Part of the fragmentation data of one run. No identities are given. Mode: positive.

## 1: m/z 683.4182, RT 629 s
90.976 50
145.084 44
158.967 53
171.062 43
174.032 43
205.109 47
215.090 43
221.074 41
226.953 47
248.031 39
265.959 44
274.138 44
311.934 54
320.784 45
360.020 46
363.926 40
401.946 42
431.919 49
498.910 42
499.924 50
529.303 42
584.764 41
597.314 43
602.316 49
613.330 48
614.361 100
616.371 45
681.424 66

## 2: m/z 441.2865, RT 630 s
124.003 22
158.964 26
183.102 24
226.949 28
237.014 30
237.964 25
243.113 21
260.030 24
260.120 29
260.896 31
279.093 26
295.243 25
306.897 38
330.875 28
371.172 24
371.269 30
372.159 23
393.330 22
405.741 32
406.211 26
438.237 38
438.289 21
438.512 35
439.138 21
439.231 100
439.303 43
439.337 24
439.513 22

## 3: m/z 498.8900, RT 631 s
90.979 6
144.093 7
158.963 22
184.889 7
215.093 9
226.951 100
227.952 7
228.954 6
238.118 6
275.111 8
294.940 13
295.948 6
317.949 7
351.215 6
362.930 22
363.912 7
364.927 7
408.778 6
429.173 7
430.912 10
432.271 7
451.383 7
456.986 7
457.961 6
463.268 7
495.592 6
496.340 8
497.228 11

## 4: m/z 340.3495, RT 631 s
133.088 79
184.887 85
203.037 81
203.999 75
237.280 75
243.091 81
270.977 100
295.171 77
324.172 75
338.370 81

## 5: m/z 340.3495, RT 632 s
108.133 48
144.141 37
147.068 38
171.026 47
179.075 43
184.055 39
191.092 37
204.956 36
231.092 39
239.133 51
270.971 43
272.917 42
305.292 45
336.361 36
338.115 42
338.148 37
338.354 100

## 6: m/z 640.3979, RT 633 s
130.159 11
156.074 11
158.963 15
160.963 13
175.139 11
226.956 13
236.922 11
244.132 11
265.962 11
270.984 11
271.155 13
282.321 11
283.261 18
287.148 15
298.989 10
301.172 13
391.181 10
401.941 12
441.297 11
507.151 13
508.932 10
569.312 16
570.298 11
571.309 11
573.134 11
633.041 11
637.500 14
640.407 100

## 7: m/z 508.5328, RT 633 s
135.001 13
226.952 34
256.262 52
257.270 14
259.027 13
282.318 36
284.296 29
285.309 14
288.917 18
306.893 17
318.788 15
340.351 13
355.229 13
371.158 19
373.128 13
374.875 17
375.951 15
418.240 19
422.242 16
434.891 13
437.228 32
441.300 100
441.766 15
442.304 34
457.034 12
505.325 19
506.199 14
506.294 19

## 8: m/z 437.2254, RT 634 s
166.977 74
184.890 60
216.918 87
236.123 95
252.882 61
265.966 85
296.153 81
304.899 60
312.177 74
315.158 58
315.934 68
320.861 100
371.168 58
372.167 73
399.799 68
408.931 64
434.206 81
434.239 82
434.294 47
435.189 60
435.268 58

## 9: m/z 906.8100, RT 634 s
158.964 19
226.955 100
294.943 12
295.955 8
323.145 8
348.922 8
362.926 32
367.063 8
398.896 8
422.107 9
430.848 7
430.913 28
522.832 8
542.949 8
566.892 12
605.900 7
634.875 7
635.868 7
702.870 11
703.906 10
770.869 9
771.462 10
771.882 9
774.062 7
838.840 8
843.516 7
903.566 13
904.556 19

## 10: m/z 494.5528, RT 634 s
158.964 45
191.070 23
226.953 100
270.251 21
270.971 24
277.255 17
280.172 28
294.939 19
357.988 23
359.220 18
362.924 50
390.207 20
395.167 20
408.778 21
414.771 22
425.135 19
427.286 23
428.295 27
430.911 29
436.494 27
437.243 21
455.313 19
463.774 23
488.845 21
491.300 31
492.301 42
492.500 20
492.546 50

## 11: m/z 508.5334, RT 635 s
158.969 23
177.123 24
185.085 25
200.202 23
226.949 40
254.288 43
256.265 62
257.272 29
282.334 30
284.299 64
287.141 30
291.242 24
304.973 43
306.903 28
310.303 26
312.334 23
352.396 23
437.227 29
441.298 100
441.427 26
442.302 27
443.232 23
471.839 28
475.300 26
505.327 25
506.314 24
506.448 26
506.601 30

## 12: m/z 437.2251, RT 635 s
135.003 47
153.076 58
157.103 68
252.872 100
252.930 48
285.279 56
300.958 44
300.989 57
304.125 54
320.868 51
339.141 51
369.145 49
381.331 65
387.872 48
406.222 53
434.333 36
435.207 47

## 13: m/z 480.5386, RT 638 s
166.163 4
178.998 3
184.893 3
235.060 4
238.905 3
242.284 3
254.283 3
256.297 3
261.129 3
267.181 5
276.163 3
301.915 3
315.156 4
344.129 3
345.914 3
346.881 3
397.257 3
414.266 4
439.279 3
441.299 100
442.303 24
442.397 4
443.309 3
445.224 3
465.815 3
478.307 4
478.791 4

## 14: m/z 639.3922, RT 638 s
129.980 57
154.846 59
158.969 64
175.076 58
200.953 59
215.091 57
226.954 64
231.095 54
231.980 69
259.110 61
262.898 54
274.136 53
303.938 58
311.285 99
337.135 66
362.924 100
401.947 65
431.915 59
443.898 54
542.254 58
553.314 59
569.311 65
576.923 55
583.631 54
636.170 65
636.245 57
637.360 62
637.403 59

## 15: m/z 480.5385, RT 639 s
189.024 6
209.036 7
228.272 5
243.278 5
254.139 5
254.286 4
256.305 5
265.969 5
302.915 4
337.157 4
347.912 5
349.224 7
363.188 4
390.337 4
403.293 4
411.108 4
412.360 4
413.233 4
441.244 5
441.299 100
442.302 31
443.304 6
456.877 5
459.228 4
460.312 4
466.236 4
477.314 8
478.294 5

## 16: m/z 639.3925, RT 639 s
120.990 27
122.102 31
133.088 32
136.115 61
175.034 32
185.082 35
215.146 36
226.951 81
232.984 34
242.860 42
242.930 43
255.228 27
283.264 55
301.189 36
362.927 27
430.916 29
441.308 27
442.293 33
485.279 34
513.265 31
516.354 27
518.314 27
569.267 28
569.315 100
636.471 27
636.983 34
637.391 33
637.459 42

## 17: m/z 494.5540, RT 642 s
158.962 20
166.087 14
210.112 13
216.130 11
226.950 100
240.262 11
242.286 13
268.293 12
270.307 19
282.952 14
294.939 17
310.845 11
336.797 12
347.175 11
349.184 11
357.154 11
362.929 35
382.822 11
395.222 11
427.281 19
427.347 11
455.303 14
463.277 13
464.280 13
465.789 11
471.794 12
492.291 12
492.546 24

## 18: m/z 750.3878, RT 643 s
135.079 8
158.968 12
178.114 7
185.133 9
199.055 7
218.921 7
226.953 7
243.951 7
265.951 8
270.976 10
307.964 7
326.867 7
329.138 7
337.100 7
343.138 7
353.089 8
362.951 8
441.298 10
492.886 7
684.432 14
693.340 11
709.378 100
710.382 44
711.378 43
712.376 15
746.842 19
747.445 8
747.848 16

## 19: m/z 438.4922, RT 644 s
131.018 44
135.005 60
156.938 52
161.164 43
165.011 100
186.883 44
212.230 54
226.962 54
242.286 49
253.876 70
258.139 69
288.159 68
288.977 65
300.967 46
300.998 70
305.886 50
315.102 45
329.135 48
370.299 61
371.161 89
372.147 48
391.185 45
435.317 50
436.302 46

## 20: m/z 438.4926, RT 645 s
69.041 49
129.993 55
135.081 63
158.157 49
169.193 54
186.878 40
215.259 45
230.901 54
241.183 47
242.291 100
252.884 48
269.975 46
300.988 46
301.896 44
308.890 51
315.063 43
315.157 97
356.077 48
371.159 46
373.219 46
392.261 45
393.835 48
403.283 40
422.401 44
423.326 49
435.228 43
436.173 43
436.331 45

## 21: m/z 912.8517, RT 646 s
158.963 9
226.952 62
230.931 9
260.874 8
265.957 17
309.986 9
362.926 18
413.778 10
420.864 8
430.904 10
434.902 9
436.946 8
439.146 10
475.810 9
478.279 8
492.401 9
492.553 8
494.564 100
495.567 43
496.525 9
496.567 15
499.906 10
583.248 8
642.911 9
831.327 10
909.524 9
909.635 10
910.556 9

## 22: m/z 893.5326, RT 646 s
158.961 16
226.952 46
252.878 7
265.969 7
310.828 8
336.934 7
362.923 18
378.892 7
390.379 8
441.305 11
480.549 24
481.546 7
539.239 100
540.243 31
541.240 11
541.302 8
583.237 8
608.893 7
615.248 23
616.252 14
624.848 11
626.875 11
758.829 12
760.850 9
761.707 8
869.837 8
891.506 7
891.589 10

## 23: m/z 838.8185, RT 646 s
158.963 17
217.050 9
218.921 9
226.952 100
227.960 15
294.938 25
337.207 9
343.109 10
362.927 26
391.918 11
401.930 10
421.228 10
421.346 11
424.916 9
430.913 19
441.298 11
471.112 10
566.885 15
617.329 9
634.870 25
690.724 9
702.864 27
704.892 10
770.849 11
823.439 10
835.055 10
835.654 11
836.595 9

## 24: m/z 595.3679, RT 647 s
158.968 35
174.082 31
182.935 35
184.887 40
185.893 35
186.892 33
226.957 60
243.932 38
253.892 31
254.285 33
259.125 31
292.949 33
346.798 31
362.925 47
371.180 32
388.844 82
391.036 30
457.850 34
466.535 33
509.272 33
525.293 76
525.336 35
526.298 100
527.295 31
529.825 38
539.323 29
583.494 41
592.347 32

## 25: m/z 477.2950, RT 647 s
135.007 54
215.262 68
228.268 54
270.981 65
272.982 62
311.291 56
393.204 68
416.345 51
440.281 58
441.250 62
458.536 63
459.283 100
459.896 49
474.426 52
475.133 49
475.301 66
475.506 51

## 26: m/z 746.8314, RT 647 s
135.006 9
200.950 16
226.957 9
230.142 5
240.149 4
308.884 6
336.834 5
337.138 6
338.887 5
362.919 5
403.311 5
404.908 5
440.937 5
441.284 5
441.313 6
475.932 5
507.136 5
542.836 5
566.903 5
581.217 5
693.347 6
709.379 100
710.384 36
711.372 15
712.394 5
743.496 5
744.467 6
744.845 5

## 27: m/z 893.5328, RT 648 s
158.965 8
200.959 6
216.927 5
226.952 10
228.958 5
265.967 5
291.239 5
329.212 5
342.045 5
352.803 8
430.908 9
441.300 7
468.800 5
472.911 5
480.548 12
482.767 5
498.895 9
539.244 100
540.245 36
541.240 9
543.088 5
584.245 8
614.239 5
615.255 11
616.272 8
729.275 6
758.860 5
823.721 5

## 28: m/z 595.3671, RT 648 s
139.080 32
155.066 27
158.968 39
173.078 32
226.955 100
232.104 45
280.215 34
282.311 30
321.012 39
362.919 32
389.857 28
430.915 30
441.298 29
456.328 30
459.296 32
473.206 32
483.220 30
489.893 37
492.782 30
494.591 33
523.924 29
525.277 65
527.232 29
558.534 30
592.466 31
592.573 32
593.336 28
593.375 91

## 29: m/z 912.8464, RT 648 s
187.067 8
226.953 36
227.959 8
230.956 9
242.933 9
265.958 13
300.988 8
341.199 9
354.967 8
392.879 9
430.934 13
441.295 8
442.879 8
480.542 16
480.577 9
494.564 100
495.571 35
496.565 13
498.897 8
516.797 8
641.828 9
673.898 9
704.672 8
710.798 8
787.760 8
850.414 8
910.633 9
910.811 8

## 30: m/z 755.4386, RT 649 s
95.087 11
122.036 12
198.000 10
242.053 9
249.189 10
265.964 17
306.909 11
362.922 16
379.917 10
409.233 10
421.200 10
430.921 10
441.268 13
442.890 10
515.711 9
586.885 12
617.796 12
633.441 10
644.842 11
684.448 14
696.346 14
709.393 20
710.388 53
711.381 100
711.498 13
712.384 75
713.384 48
733.500 11

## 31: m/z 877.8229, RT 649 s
226.954 34
265.958 10
265.975 11
270.982 10
284.298 11
315.156 10
367.353 11
388.852 14
406.941 11
441.289 22
455.308 23
456.312 11
533.250 19
534.261 43
535.265 33
566.882 12
577.281 11
579.262 10
592.260 20
592.304 10
593.274 59
594.281 100
595.280 96
596.290 38
735.037 10
873.571 72
874.577 59
875.588 21

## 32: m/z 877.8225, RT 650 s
200.953 22
222.072 11
226.950 38
265.958 17
362.926 13
379.924 10
404.904 10
430.913 15
441.302 22
451.104 10
455.313 16
456.267 11
456.314 14
460.215 13
461.227 16
471.294 11
498.924 14
534.256 34
535.262 37
593.277 17
594.274 80
595.282 100
596.280 36
741.882 15
745.965 10
873.572 87
874.578 43
875.598 21

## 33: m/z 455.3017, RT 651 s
53.914 56
111.117 46
141.139 44
175.015 37
176.020 43
184.886 100
252.875 37
258.239 38
275.105 41
289.086 53
316.153 36
320.866 83
386.250 40
388.864 38
393.197 36
413.277 48
424.265 53
435.364 38
452.221 53
453.293 31
453.357 43

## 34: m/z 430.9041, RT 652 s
90.974 7
133.088 7
149.027 5
151.100 7
158.964 9
167.031 8
176.972 6
177.108 6
184.894 7
215.126 7
226.952 100
227.953 15
261.146 6
265.165 6
266.986 6
294.936 13
302.140 7
303.102 6
311.296 12
312.291 7
320.863 13
362.928 11
388.849 7
415.253 9
428.278 12
429.171 6
429.241 6
429.315 7

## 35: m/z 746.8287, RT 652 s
158.959 3
183.060 3
200.950 5
201.040 3
226.951 8
260.085 3
265.220 3
326.905 5
388.845 3
438.506 3
447.171 3
463.207 3
474.784 3
523.233 4
540.884 3
613.920 3
679.465 3
693.348 8
694.357 4
707.386 3
709.182 3
709.384 100
710.388 39
711.377 9
711.468 3
727.573 3
743.470 3
745.177 3

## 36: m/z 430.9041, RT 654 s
90.976 6
149.026 17
158.965 21
163.116 5
226.952 100
243.073 5
261.135 5
293.168 5
294.939 8
311.298 3
360.342 4
362.926 3
364.072 5
371.223 4
374.268 3
415.254 7
416.250 6
428.293 5
429.162 5
429.244 4
429.320 9

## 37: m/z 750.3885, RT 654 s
90.978 2
158.964 3
209.036 2
226.954 4
245.094 2
408.191 2
430.918 2
446.901 2
487.172 2
521.215 2
521.243 3
595.367 2
631.436 2
693.347 10
694.344 4
695.347 5
696.341 2
709.298 2
709.380 100
710.384 48
711.380 50
712.381 20
712.447 2
713.377 3
746.848 6
746.933 2
747.845 6
748.529 2

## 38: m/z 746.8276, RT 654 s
158.972 3
226.950 6
266.973 2
311.176 2
315.064 2
333.145 2
338.276 2
379.921 2
380.965 2
388.846 2
446.812 3
447.913 4
472.928 2
480.555 2
484.788 2
540.886 2
690.726 2
693.202 2
693.343 6
694.350 4
708.126 3
709.380 100
709.536 2
710.384 35
711.380 12
742.806 2
744.692 2
744.830 4

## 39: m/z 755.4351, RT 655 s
158.964 5
226.951 15
264.190 5
282.987 5
320.871 5
321.255 5
325.271 5
490.303 5
566.887 5
616.733 5
618.731 5
622.107 6
655.312 7
656.307 4
656.360 4
693.270 4
694.338 8
695.354 8
696.351 10
709.376 7
710.381 37
711.381 100
712.381 56
713.382 14
714.383 5
752.402 6
753.398 5
753.549 4

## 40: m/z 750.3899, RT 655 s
155.970 1
158.966 2
189.092 1
221.154 1
226.952 3
346.795 1
401.220 1
441.299 1
653.312 2
656.319 2
683.433 2
685.421 1
693.342 7
694.352 4
695.349 4
696.355 2
706.860 1
709.380 100
709.572 2
710.383 51
711.380 64
712.381 22
713.387 5
715.980 1
746.850 7
747.841 4
748.854 2
750.398 4

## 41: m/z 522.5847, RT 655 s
184.886 43
185.884 30
226.953 28
257.150 28
266.277 30
270.281 43
270.315 70
271.321 26
273.098 24
291.238 25
317.141 27
320.868 73
322.862 40
385.234 31
436.036 25
441.309 31
442.320 39
455.309 100
456.302 49
478.336 38
485.287 24
485.791 25
486.309 26
517.860 24
518.847 24
519.319 30
520.304 29
520.562 42

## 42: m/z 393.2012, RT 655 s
158.964 71
183.094 66
238.902 73
256.965 91
327.048 70
351.208 96
362.198 75
372.866 82
391.193 100

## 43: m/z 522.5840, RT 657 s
108.083 43
184.892 67
184.916 40
185.883 39
226.956 43
228.220 36
236.989 37
252.878 37
256.266 45
257.140 52
270.310 56
284.814 41
304.982 50
306.830 36
310.312 38
317.931 36
320.862 57
384.210 37
388.847 39
410.880 41
442.316 37
455.306 100
456.333 42
456.841 44
457.326 49
518.507 39
519.831 83
519.876 47

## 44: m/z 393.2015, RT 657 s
129.881 66
149.027 55
158.961 60
226.945 64
391.162 60
391.195 100

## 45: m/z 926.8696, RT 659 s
226.950 23
228.955 7
294.948 7
362.928 12
374.332 8
376.735 7
388.853 8
438.498 11
447.902 7
455.321 8
488.335 7
494.565 100
495.571 48
496.574 19
510.555 15
537.924 7
539.236 7
554.234 7
560.865 7
653.169 7
661.935 7
675.930 9
721.444 7
787.845 12
788.866 7
906.791 8
906.851 8
924.514 7

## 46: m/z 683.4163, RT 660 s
158.964 61
184.885 26
204.082 25
215.108 29
226.952 100
251.138 28
252.869 28
265.960 34
266.963 27
371.155 24
372.191 24
442.888 31
443.936 24
455.300 29
456.843 24
509.287 25
513.947 24
525.288 26
530.927 30
558.591 27
566.872 29
613.348 39
614.344 60
620.357 26
663.939 28
679.434 27
679.952 29
681.417 45

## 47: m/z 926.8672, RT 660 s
165.056 5
226.950 17
243.937 5
265.982 6
287.120 5
325.058 5
336.931 5
362.961 5
363.925 5
388.849 7
420.887 5
430.912 5
447.924 7
448.923 5
494.567 100
495.571 32
495.851 5
496.576 8
508.529 5
510.558 8
583.862 8
592.831 5
651.831 6
653.173 8
760.820 5
787.828 7
857.995 5
925.103 5

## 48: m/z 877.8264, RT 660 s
158.964 10
200.957 10
226.953 26
265.963 10
295.948 8
320.870 7
441.298 25
442.299 8
455.313 29
456.317 13
458.137 8
461.232 8
472.917 7
476.994 7
533.257 17
534.259 22
535.262 26
536.260 11
536.297 7
579.264 15
593.275 56
594.279 91
595.284 100
596.282 40
597.285 10
873.583 65
874.590 59
875.586 13

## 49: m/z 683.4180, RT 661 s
129.991 42
133.088 41
197.973 37
212.233 42
226.951 100
281.135 42
282.064 44
292.231 35
320.859 47
325.069 43
343.134 43
343.999 41
352.907 35
401.946 40
413.010 44
458.213 49
496.296 45
569.319 39
574.392 49
576.617 40
614.969 43
616.347 38
617.365 39
617.880 39
657.457 37
679.448 42
680.448 37
680.496 73

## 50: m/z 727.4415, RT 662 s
90.976 65
184.891 68
220.166 58
221.145 56
243.945 65
248.966 72
252.877 100
269.250 57
291.939 65
293.184 75
293.212 74
294.933 64
317.928 64
352.911 58
385.347 64
502.371 57
524.812 88
590.849 64
592.826 61
596.849 56
603.191 56
603.355 64
641.445 79
642.363 61
686.432 60
689.946 61
709.063 61
724.130 64

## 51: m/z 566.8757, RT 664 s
133.097 11
158.962 43
184.890 7
226.952 100
227.957 14
287.146 7
294.938 18
362.926 64
363.928 13
364.930 16
365.897 8
366.018 6
386.218 7
388.847 11
401.938 7
412.815 9
430.913 73
520.579 14
522.556 11
523.582 7
530.534 8
547.315 7
548.606 6
563.589 13
564.383 8
564.634 8
565.222 13
565.331 16

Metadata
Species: Cyanobacteria
Instrument: maXis
Preparation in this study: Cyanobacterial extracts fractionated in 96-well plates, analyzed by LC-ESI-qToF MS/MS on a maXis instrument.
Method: LC-ESI-qToF MS/MS, maXis
Data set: Cyanobacteria
